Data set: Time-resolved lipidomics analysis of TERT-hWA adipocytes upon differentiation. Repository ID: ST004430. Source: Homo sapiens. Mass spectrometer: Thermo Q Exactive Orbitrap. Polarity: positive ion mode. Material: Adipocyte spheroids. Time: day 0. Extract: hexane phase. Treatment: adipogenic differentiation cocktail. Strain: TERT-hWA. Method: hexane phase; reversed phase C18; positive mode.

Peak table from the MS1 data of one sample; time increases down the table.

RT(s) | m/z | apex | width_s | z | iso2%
1171 | 394.3018 | 8.4e4 | 519 | - | -
1171 | 513.3717 | 5.8e4 | 184 | - | -
1171 | 252.2174 | 5.2e4 | 88 | - | -
1171 | 536.8787 | 4.9e4 | 19 | - | -
1174 | 448.3508 | 5.1e4 | 37 | - | -
1176 | 305.2522 | 4.8e4 | 48 | - | -
1176 | 538.1639 | 4.3e4 | 35 | - | -
1179 | 700.6285 | 1.7e5 | 19 | 1 | -
1179 | 901.7269 | 1.5e5 | 32 | 1 | -
1179 | 896.7678 | 8.9e4 | 29 | 1 | -
1179 | 919.7147 | 7.0e4 | 13 | - | -
1179 | 402.3583 | 5.6e4 | 190 | - | -
1179 | 258.1705 | 5.3e4 | 369 | - | -
1179 | 833.2427 | 4.5e4 | 72 | - | -
1179 | 489.8767 | 4.4e4 | 24 | - | -
1182 | 964.7861 | 8.4e4 | 754 | - | -
1182 | 295.1157 | 6.6e4 | 195 | - | -
1182 | 777.8134 | 5.7e4 | 442 | - | -
1182 | 255.1213 | 5.5e4 | 176 | - | -
1182 | 665.4613 | 5.1e4 | 59 | - | -
1182 | 310.2006 | 4.7e4 | 43 | - | -
1182 | 353.1939 | 4.6e4 | 43 | - | -
1182 | 457.3505 | 3.8e4 | 43 | - | -
1184 | 846.7559 | 1.5e5 | 32 | 1 | -
1184 | 335.1749 | 7.0e4 | 366 | - | -
1184 | 723.6643 | 5.6e4 | 11 | - | -
1184 | 613.1838 | 4.6e4 | 29 | - | -
1184 | 1042.8034 | 4.5e4 | 16 | - | -
1184 | 867.6850 | 4.3e4 | 16 | - | -
1184 | 318.1188 | 4.2e4 | 21 | - | -
1187 | 851.7111 | 1.5e5 | 29 | 1 | -
1187 | 825.6957 | 8.8e4 | 40 | 1 | -
1187 | 821.7437 | 6.4e4 | 40 | - | -
1187 | 295.9428 | 4.9e4 | 69 | - | -
1187 | 295.1900 | 4.2e4 | 40 | - | -
1190 | 877.7266 | 1.9e5 | 40 | 1 | -
1190 | 872.7712 | 1.8e5 | 40 | 1 | -
1190 | 953.7585 | 1.8e5 | 21 | 1 | -
1190 | 948.8030 | 1.5e5 | 19 | 1 | -
1190 | 969.7316 | 8.7e4 | 16 | 1 | -
1190 | 893.6998 | 7.0e4 | 24 | - | -
1190 | 799.6796 | 6.3e4 | 24 | - | -
1190 | 269.0746 | 5.6e4 | 192 | - | -
1190 | 773.6641 | 5.1e4 | 11 | - | -
1190 | 556.9442 | 4.5e4 | 45 | - | -
1192 | 385.2355 | 8.3e4 | 522 | - | -
1192 | 794.7240 | 8.1e4 | 21 | - | -
1192 | 271.0332 | 6.4e4 | 192 | - | -
1192 | 317.1361 | 6.2e4 | 363 | - | -
1192 | 309.1678 | 6.0e4 | 243 | - | -
1192 | 429.3195 | 5.9e4 | 294 | - | -
1192 | 320.2435 | 5.3e4 | 107 | - | -
1192 | 635.8804 | 5.1e4 | 245 | - | -
1192 | 638.6575 | 5.0e4 | 37 | - | -
1195 | 309.1314 | 7.0e4 | 415 | - | -
1195 | 1134.7625 | 6.6e4 | 11 | - | -
1195 | 329.2302 | 6.2e4 | 618 | - | -
1195 | 913.7878 | 5.4e4 | 22 | - | -
1195 | 495.8345 | 5.3e4 | 136 | - | -
1195 | 322.2228 | 5.1e4 | 24 | - | -
1198 | 922.7874 | 2.0e5 | 16 | 1 | -
1198 | 332.2798 | 1.0e5 | 1303 | - | -
1198 | 943.7151 | 8.3e4 | 13 | 1 | -
1198 | 456.2303 | 5.1e4 | 40 | - | -
1198 | 279.1803 | 4.4e4 | 107 | - | -
1198 | 463.1314 | 4.1e4 | 27 | - | -
1201 | 927.7423 | 1.9e5 | 16 | 1 | -
1201 | 343.1733 | 6.2e4 | 200 | - | -
1201 | 337.1626 | 4.5e4 | 139 | - | -
1203 | 499.9055 | 8.8e4 | 919 | - | -
1203 | 305.2454 | 6.0e4 | 240 | - | -
1203 | 288.2172 | 4.9e4 | 37 | - | -
1203 | 316.2122 | 4.9e4 | 141 | - | -
1206 | 265.1423 | 6.2e4 | 414 | - | -
1209 | 732.6011 | 6.2e4 | 13 | - | -
1209 | 293.1364 | 5.8e4 | 358 | - | -
1211 | 971.7471 | 1.5e5 | 19 | 1 | -
1211 | 865.7259 | 6.0e4 | 19 | - | -
1211 | 297.1687 | 5.5e4 | 256 | - | -
1211 | 560.4236 | 4.9e4 | 13 | - | -
1211 | 409.2722 | 4.9e4 | 61 | - | -
1211 | 277.1780 | 4.8e4 | 85 | - | -
1214 | 820.7393 | 1.3e5 | 19 | - | -
1214 | 815.7839 | 8.9e4 | 11 | - | -
1214 | 352.1032 | 6.4e4 | 192 | - | -
1214 | 860.7710 | 6.2e4 | 27 | 1 | -
1214 | 489.8766 | 4.9e4 | 32 | - | -
1217 | 1128.8042 | 1.2e5 | 21 | 1 | -
1217 | 974.8146 | 1.0e5 | 249 | - | -
1217 | 1135.7732 | 7.0e4 | 11 | - | -
1217 | 297.1314 | 6.6e4 | 369 | - | -
1217 | 839.7109 | 6.5e4 | 29 | - | -
1217 | 1133.7608 | 6.2e4 | 13 | - | -
1217 | 855.8296 | 5.3e4 | 45 | - | -
1217 | 375.2140 | 4.7e4 | 37 | - | -
1219 | 397.1841 | 6.2e4 | 195 | - | -
1219 | 601.4721 | 5.0e4 | 59 | - | -
1222 | 945.7317 | 2.0e5 | 21 | 1 | 33
1222 | 714.6193 | 1.2e5 | 19 | - | -
1222 | 719.5746 | 1.0e5 | 13 | - | -
1222 | 735.5485 | 8.2e4 | 11 | 1 | 64
1222 | 283.1156 | 7.8e4 | 198 | - | -
1225 | 808.7411 | 6.2e4 | 24 | - | -
1225 | 782.7238 | 6.1e4 | 32 | - | -
1225 | 813.6952 | 5.5e4 | 19 | - | -
1227 | 427.2460 | 4.9e4 | 19 | - | -
1230 | 904.7465 | 1.9e5 | 32 | - | -
1230 | 919.7155 | 9.2e4 | 16 | - | -
1230 | 476.9051 | 6.6e4 | 336 | - | -
1230 | 408.2311 | 5.3e4 | 21 | - | -
1230 | 693.8373 | 5.0e4 | 38 | - | -
1233 | 921.7310 | 1.8e5 | 13 | 1 | -
1233 | 896.7989 | 1.1e5 | 728 | - | -
1233 | 271.1893 | 6.0e4 | 301 | - | -
1233 | 253.2164 | 5.9e4 | 240 | - | -
1233 | 341.1945 | 5.8e4 | 53 | - | -
1235 | 355.2817 | 6.7e4 | 329 | - | -
1235 | 278.1317 | 6.4e4 | 85 | - | -
1235 | 672.5255 | 5.4e4 | 16 | - | -
1238 | 855.7334 | 8.6e4 | 30 | - | -
1238 | 319.2846 | 5.9e4 | 158 | - | -
1238 | 276.2171 | 5.3e4 | 43 | - | -
1238 | 271.2270 | 5.0e4 | 85 | - | -
1241 | 970.7279 | 1.9e5 | 16 | 1 | -
1241 | 812.7729 | 1.8e5 | 11 | - | -
1241 | 933.8447 | 1.2e5 | 11 | - | -
1241 | 261.1312 | 7.7e4 | 501 | - | -
1241 | 1028.6902 | 7.7e4 | 11 | - | -
1241 | 1112.9065 | 6.9e4 | 14 | - | -
1241 | 626.2127 | 6.6e4 | 658 | - | -
1241 | 257.0999 | 6.2e4 | 355 | - | -
1241 | 638.6568 | 5.5e4 | 33 | - | -
1241 | 283.1753 | 5.2e4 | 32 | - | -
1241 | 252.2170 | 4.9e4 | 22 | - | -
1243 | 827.7865 | 1.9e5 | 14 | - | -
1243 | 1038.7168 | 1.6e5 | 14 | - | -
1243 | 892.7131 | 1.5e5 | 16 | - | -
1243 | 523.4724 | 1.5e5 | 14 | - | -
1243 | 895.7155 | 1.3e5 | 38 | 1 | -
1243 | 870.8239 | 6.5e4 | 11 | - | -
1243 | 379.2528 | 6.4e4 | 67 | - | -
1243 | 309.2834 | 6.3e4 | 62 | - | -
1243 | 420.2596 | 6.3e4 | 43 | - | -
1243 | 377.3267 | 6.2e4 | 219 | - | -
1246 | 927.8217 | 1.6e5 | 38 | - | -
1246 | 1187.8824 | 1.1e5 | 11 | - | -
1246 | 1186.8796 | 9.6e4 | 32 | - | -
1246 | 560.4231 | 6.7e4 | 27 | - | -
1246 | 310.2230 | 5.9e4 | 177 | - | -
1246 | 480.1584 | 5.7e4 | 70 | - | -
1246 | 368.2922 | 4.9e4 | 54 | - | -
1249 | 464.2930 | 5.5e4 | 38 | - | -
1249 | 311.2206 | 5.2e4 | 134 | - | -
1249 | 448.3508 | 5.1e4 | 24 | - | -
1252 | 713.5583 | 8.4e4 | 14 | - | -
1252 | 514.8763 | 6.6e4 | 104 | - | -
1254 | 827.7110 | 1.6e5 | 27 | 1 | -
1254 | 626.8453 | 1.3e5 | 1034 | - | -
1254 | 869.7003 | 1.0e5 | 41 | 1 | -
1254 | 305.2522 | 7.9e4 | 131 | - | -
1254 | 462.1472 | 7.0e4 | 174 | - | -
1257 | 431.9179 | 1.2e5 | 973 | - | -
1257 | 274.1886 | 5.5e4 | 86 | - | -
1257 | 327.3817 | 4.6e4 | 43 | - | -
1260 | 888.8029 | 1.8e5 | 32 | 1 | -
1260 | 796.7399 | 1.7e5 | 19 | 1 | -
1260 | 893.7583 | 1.2e5 | 32 | - | -
1260 | 801.6957 | 1.1e5 | 14 | - | -
1260 | 268.1757 | 6.3e4 | 552 | - | -
1260 | 300.1810 | 5.3e4 | 62 | - | -
1260 | 272.2225 | 5.3e4 | 51 | - | -
1263 | 955.7730 | 7.9e4 | 11 | - | -
1263 | 951.8219 | 7.4e4 | 11 | - | -
1263 | 286.2017 | 5.5e4 | 246 | - | -
1268 | 271.0332 | 6.0e4 | 88 | - | -
1268 | 883.7164 | 5.5e4 | 11 | - | -
1268 | 1032.7731 | 4.9e4 | 27 | - | -
1270 | 894.7608 | 7.5e4 | 30 | - | -
1273 | 481.2850 | 8.1e4 | 99 | - | -
1273 | 343.1733 | 6.5e4 | 104 | - | -
1273 | 402.8248 | 5.6e4 | 32 | - | -
1273 | 283.1755 | 5.5e4 | 32 | - | -
1273 | 492.4422 | 5.4e4 | 16 | - | -
1273 | 338.2321 | 5.3e4 | 43 | - | -
1273 | 310.2008 | 4.9e4 | 46 | - | -
1276 | 818.7819 | 8.6e4 | 1152 | - | -
1276 | 352.2482 | 7.9e4 | 444 | - | -
1276 | 335.1749 | 6.7e4 | 107 | - | -
1276 | 399.2002 | 5.2e4 | 56 | - | -
1276 | 421.8889 | 5.1e4 | 73 | - | -
1279 | 841.7266 | 1.5e5 | 24 | 1 | -
1279 | 378.9008 | 9.4e4 | 1117 | - | -
1279 | 321.2057 | 5.2e4 | 40 | - | -
1281 | 686.4400 | 7.8e4 | 102 | - | -
1281 | 397.1839 | 6.2e4 | 104 | - | -
1281 | 480.1585 | 6.0e4 | 24 | - | -
1281 | 845.7992 | 4.5e4 | 21 | - | -
1281 | 384.3476 | 4.2e4 | 19 | - | -
1284 | 400.9034 | 4.3e4 | 24 | - | -
1287 | 973.7633 | 6.8e4 | 11 | - | -
